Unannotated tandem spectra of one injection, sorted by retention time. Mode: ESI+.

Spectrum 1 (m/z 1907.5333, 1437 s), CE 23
>33% at m/z 167.8539 168.6829 176.1400 185.8345 251.2017.

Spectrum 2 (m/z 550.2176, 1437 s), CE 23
>33% at m/z 72.9477 103.9268 164.1356 192.0356 218.2459 239.8531 246.3006 304.9132.

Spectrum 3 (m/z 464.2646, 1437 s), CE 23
>33% at m/z 58.3584 60.4436 93.6447 131.6328 139.0187 173.2455 203.9680.

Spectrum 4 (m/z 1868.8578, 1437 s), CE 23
>33% at m/z 213.7464 232.6189 402.7280 414.5869 443.6205 460.9777 497.9122 551.9344 1040.3173 1852.4648.

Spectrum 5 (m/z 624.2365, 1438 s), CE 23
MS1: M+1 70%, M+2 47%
>33% at m/z 256.2510 270.1873 295.1035 459.3875.

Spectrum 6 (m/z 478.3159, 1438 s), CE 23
>33% at m/z 59.8909 94.9505 109.9597 133.1031 162.9051 202.0593 221.8003 331.8658 348.8257 364.7246.

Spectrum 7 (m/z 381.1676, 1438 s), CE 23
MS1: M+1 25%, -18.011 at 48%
>33% at m/z 381.1671.
<8% at m/z 101.1147 131.1579 166.1323 337.3364 372.2242.

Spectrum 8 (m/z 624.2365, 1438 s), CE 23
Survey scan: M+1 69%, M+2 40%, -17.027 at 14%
>33% at m/z 162.9777 418.1647 490.5702 598.1694.

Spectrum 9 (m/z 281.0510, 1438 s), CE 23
>33% at m/z 91.0806 149.9348 220.9870 281.0510.

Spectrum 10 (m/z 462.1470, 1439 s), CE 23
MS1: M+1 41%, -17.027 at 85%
>33% at m/z 57.0669 58.9966 118.0102 133.9471 304.3179 377.2549.

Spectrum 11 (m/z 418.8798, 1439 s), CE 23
>33% at m/z 59.2869 64.1282 72.1796 73.6941 104.2058 107.5123 220.4148 245.0090 350.8916.

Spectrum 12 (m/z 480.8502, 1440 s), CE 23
>33% at m/z 71.0583 102.1270 130.9788 144.9516 218.0307 341.9332 344.1885.

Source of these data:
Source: Homo sapiens
Acquired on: Thermo Orbitrap Exploris 240
Sample: material: cultured fibroblast cells; treatment: mock infection; time: 72 hours post infection; strain: HFF-hTERT fibroblasts; infection status: Uninfected
Study: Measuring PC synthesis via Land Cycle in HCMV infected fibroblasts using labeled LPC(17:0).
